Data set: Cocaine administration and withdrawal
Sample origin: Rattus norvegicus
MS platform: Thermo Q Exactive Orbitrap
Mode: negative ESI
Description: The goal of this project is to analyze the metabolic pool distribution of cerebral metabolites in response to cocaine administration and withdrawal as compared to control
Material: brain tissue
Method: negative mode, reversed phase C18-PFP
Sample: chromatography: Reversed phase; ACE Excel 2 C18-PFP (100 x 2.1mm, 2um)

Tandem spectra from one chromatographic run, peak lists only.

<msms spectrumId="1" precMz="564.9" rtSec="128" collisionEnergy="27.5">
<mz>356.1 194.0 354.1</mz>
<int>100 6 2</int>
</msms>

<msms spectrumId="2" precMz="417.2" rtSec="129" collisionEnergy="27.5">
<mz>208.1 207.1</mz>
<int>100 7</int>
</msms>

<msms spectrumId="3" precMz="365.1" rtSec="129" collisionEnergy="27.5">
<mz>275.0 317.1 203.0 305.0 347.2 287.1 245.2</mz>
<int>100 29 20 7 4 3 3</int>
</msms>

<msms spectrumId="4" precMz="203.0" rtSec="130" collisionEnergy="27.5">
<mz>159.0 116.0 142.1 186.0 173.1</mz>
<int>100 26 9 9 2</int>
</msms>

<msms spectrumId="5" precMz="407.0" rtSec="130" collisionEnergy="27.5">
<mz>203.2</mz>
<int>100</int>
</msms>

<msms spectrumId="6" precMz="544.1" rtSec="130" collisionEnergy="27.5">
<mz>203.1</mz>
<int>100</int>
</msms>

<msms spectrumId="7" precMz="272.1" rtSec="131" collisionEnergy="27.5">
<mz>192.0 254.1 190.0 193.0 153.1 210.1</mz>
<int>100 11 9 7 4 3</int>
</msms>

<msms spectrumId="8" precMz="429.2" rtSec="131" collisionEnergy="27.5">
<mz>225.0 203.0 339.2 226.1 266.1 369.1 298.2 265.1 204.1 267.1 411.3 400.2</mz>
<int>100 23 16 10 9 8 8 5 4 4 2 2</int>
</msms>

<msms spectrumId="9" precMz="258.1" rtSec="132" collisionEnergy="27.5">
<mz>178.1 179.1 194.0</mz>
<int>100 11 5</int>
</msms>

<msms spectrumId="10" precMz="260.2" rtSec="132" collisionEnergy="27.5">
<mz>131.0 203.0 216.1 179.1 178.0 217.2 204.1 87.0 116.0 131.9 213.0 180.1 215.1 198.3 186.0 142.0</mz>
<int>100 94 56 32 21 10 8 6 4 4 4 3 3 2 2 2</int>
</msms>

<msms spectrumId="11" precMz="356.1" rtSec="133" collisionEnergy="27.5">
<mz>194.0</mz>
<int>100</int>
</msms>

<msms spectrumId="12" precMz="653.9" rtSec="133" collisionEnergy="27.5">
<mz>297.0</mz>
<int>100</int>
</msms>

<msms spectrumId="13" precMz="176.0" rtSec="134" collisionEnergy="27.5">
<mz>176.0 148.0 149.0 114.9 131.1 99.1</mz>
<int>100 10 1 1 1 1</int>
</msms>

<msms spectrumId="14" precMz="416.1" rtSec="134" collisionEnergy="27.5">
<mz>399.1 398.1 373.3 397.1 372.3</mz>
<int>100 18 8 3 2</int>
</msms>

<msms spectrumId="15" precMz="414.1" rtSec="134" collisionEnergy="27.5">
<mz>397.1 396.3 190.0 304.2 341.2 378.1</mz>
<int>100 28 6 2 2 2</int>
</msms>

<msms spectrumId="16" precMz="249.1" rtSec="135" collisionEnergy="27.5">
<mz>130.9 174.1 113.0 74.0 205.1</mz>
<int>100 9 4 3 3</int>
</msms>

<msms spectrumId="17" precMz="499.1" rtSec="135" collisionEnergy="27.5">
<mz>249.0</mz>
<int>100</int>
</msms>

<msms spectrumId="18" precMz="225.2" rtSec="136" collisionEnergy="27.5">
<mz>82.9 207.0 143.0 81.0 125.1 208.2 84.0 181.0 129.9 126.1 143.7</mz>
<int>100 63 21 15 9 8 6 5 3 3 3</int>
</msms>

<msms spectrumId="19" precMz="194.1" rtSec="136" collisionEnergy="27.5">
<mz>194.0 123.0 135.0 122.2 151.9</mz>
<int>100 88 20 7 2</int>
</msms>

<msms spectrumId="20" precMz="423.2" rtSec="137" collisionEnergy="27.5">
<mz>217.1 379.1 218.0 261.0 380.2</mz>
<int>100 39 11 8 6</int>
</msms>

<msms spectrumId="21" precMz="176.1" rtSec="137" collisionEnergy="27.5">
<mz>176.0 148.0 149.0 157.0 158.9 113.0 130.9</mz>
<int>100 7 2 1 1 1 1</int>
</msms>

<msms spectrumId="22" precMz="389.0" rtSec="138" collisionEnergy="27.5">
<mz>194.0</mz>
<int>100</int>
</msms>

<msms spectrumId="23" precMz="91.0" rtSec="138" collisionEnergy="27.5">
<mz>91.0 70.9 58.9 88.9</mz>
<int>100 10 7 4</int>
</msms>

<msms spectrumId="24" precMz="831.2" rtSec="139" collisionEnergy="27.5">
<mz>720.1 720.9 711.0 711.8</mz>
<int>100 12 10 7</int>
</msms>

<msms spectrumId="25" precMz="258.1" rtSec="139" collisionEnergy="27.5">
<mz>199.0 240.2 178.1 145.1 170.1 214.1</mz>
<int>100 8 5 3 2 2</int>
</msms>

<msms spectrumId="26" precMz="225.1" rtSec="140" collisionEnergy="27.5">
<mz>82.9 207.0 143.1 81.0 209.1 125.0 181.1 84.0</mz>
<int>100 55 22 16 10 9 4 3</int>
</msms>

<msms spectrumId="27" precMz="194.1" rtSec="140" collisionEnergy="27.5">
<mz>123.0 194.0 135.1 124.0 121.9 136.1 178.9 149.0 152.1</mz>
<int>100 67 18 6 5 3 2 2 2</int>
</msms>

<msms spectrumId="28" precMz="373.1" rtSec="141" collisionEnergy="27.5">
<mz>148.9 223.0 356.1 355.0 206.1 285.2 311.2 329.0</mz>
<int>100 58 30 16 6 5 4 2</int>
</msms>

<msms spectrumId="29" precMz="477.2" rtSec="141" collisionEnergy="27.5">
<mz>377.2 378.2</mz>
<int>100 14</int>
</msms>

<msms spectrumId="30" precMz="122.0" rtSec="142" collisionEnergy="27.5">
<mz>121.9 77.9</mz>
<int>100 12</int>
</msms>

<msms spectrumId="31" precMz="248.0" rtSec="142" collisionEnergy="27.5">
<mz>203.9 134.0</mz>
<int>100 9</int>
</msms>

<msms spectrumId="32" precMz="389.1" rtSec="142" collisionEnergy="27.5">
<mz>309.2 307.1 233.1 263.0 308.3 310.1 277.1 289.1 265.1 245.1 374.1 264.1 234.1 278.2 248.1 259.1 201.1 195.0 290.1</mz>
<int>100 92 27 26 16 16 16 11 9 5 5 4 4 3 3 3 3 2 2</int>
</msms>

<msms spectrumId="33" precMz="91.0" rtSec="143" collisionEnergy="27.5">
<mz>90.9 70.9 59.0 89.0</mz>
<int>100 8 6 5</int>
</msms>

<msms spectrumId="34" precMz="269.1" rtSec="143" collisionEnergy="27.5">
<mz>251.1 131.0 225.0 194.1 241.1 207.1 180.9 113.0 252.1 255.2 150.0 226.1 176.1</mz>
<int>100 42 38 13 8 7 6 4 4 3 2 2 2</int>
</msms>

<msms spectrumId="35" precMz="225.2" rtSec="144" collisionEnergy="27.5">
<mz>83.0 207.1 143.1 81.0 125.1 208.2 84.0 181.1 209.1 192.1</mz>
<int>100 49 21 16 8 7 5 4 3 2</int>
</msms>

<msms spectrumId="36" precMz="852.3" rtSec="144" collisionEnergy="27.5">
<mz>499.1 272.0 500.2 579.1 834.2 842.1 580.2 833.3 723.0 820.2 254.1 497.1 481.2 690.3 835.2 273.1 829.1 388.2 370.3</mz>
<int>100 30 22 19 13 6 6 6 6 5 4 4 3 3 3 3 2 2 2</int>
</msms>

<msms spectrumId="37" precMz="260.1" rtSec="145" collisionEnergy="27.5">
<mz>131.0 84.1 132.0</mz>
<int>100 2 2</int>
</msms>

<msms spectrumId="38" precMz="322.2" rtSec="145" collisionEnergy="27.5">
<mz>159.9 161.0 279.2 278.1 304.1</mz>
<int>100 9 6 3 2</int>
</msms>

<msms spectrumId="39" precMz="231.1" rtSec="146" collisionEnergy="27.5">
<mz>156.0 73.9 187.1 156.9 188.2</mz>
<int>100 92 7 7 6</int>
</msms>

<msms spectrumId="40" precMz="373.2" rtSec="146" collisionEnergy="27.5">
<mz>356.2 148.9 223.0 355.2 311.1 354.5 285.2 357.1 330.0 206.0 329.2 223.9 275.2 328.1 340.0 150.1 292.1 293.2 253.2 373.0 311.8 310.3 219.9 235.0 205.2</mz>
<int>100 96 74 53 25 23 16 12 9 7 6 6 6 5 5 3 3 3 3 2 2 2 2 2 2</int>
</msms>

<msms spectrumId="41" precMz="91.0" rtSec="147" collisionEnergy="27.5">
<mz>90.9 71.0 58.9 89.0</mz>
<int>100 7 7 4</int>
</msms>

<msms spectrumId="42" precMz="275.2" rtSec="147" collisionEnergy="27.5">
<mz>127.0 230.1 231.0 147.0 109.0 128.0 214.0 232.1</mz>
<int>100 18 15 14 8 6 2 2</int>
</msms>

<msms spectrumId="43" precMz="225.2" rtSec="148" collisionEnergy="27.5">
<mz>82.9 207.1 143.0 80.9 192.0 125.0 208.2 208.9 84.0</mz>
<int>100 57 22 15 10 8 6 5 5</int>
</msms>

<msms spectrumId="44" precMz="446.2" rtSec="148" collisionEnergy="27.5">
<mz>366.2 367.2 364.1 334.2 365.2</mz>
<int>100 18 14 8 4</int>
</msms>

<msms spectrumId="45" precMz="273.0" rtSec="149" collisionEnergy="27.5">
<mz>229.0</mz>
<int>100</int>
</msms>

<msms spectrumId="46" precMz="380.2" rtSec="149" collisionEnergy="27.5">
<mz>363.0 364.1</mz>
<int>100 6</int>
</msms>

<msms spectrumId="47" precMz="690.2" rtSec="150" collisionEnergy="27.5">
<mz>499.2 500.2 272.2 497.1</mz>
<int>100 16 9 4</int>
</msms>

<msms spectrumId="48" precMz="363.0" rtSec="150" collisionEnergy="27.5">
<mz>319.1 265.0 320.1 266.1</mz>
<int>100 52 17 6</int>
</msms>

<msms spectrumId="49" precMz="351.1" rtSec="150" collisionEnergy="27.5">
<mz>307.0 263.0 308.1 333.1 289.1 277.1 264.2 334.1 290.2</mz>
<int>100 21 18 17 14 4 4 3 2</int>
</msms>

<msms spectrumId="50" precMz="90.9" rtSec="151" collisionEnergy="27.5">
<mz>91.0 71.0 59.0 89.0</mz>
<int>100 8 4 4</int>
</msms>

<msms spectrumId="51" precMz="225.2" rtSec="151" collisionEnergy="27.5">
<mz>82.9 207.1 143.1 80.8 125.0 209.0 208.1 83.9</mz>
<int>100 51 19 14 10 7 6 2</int>
</msms>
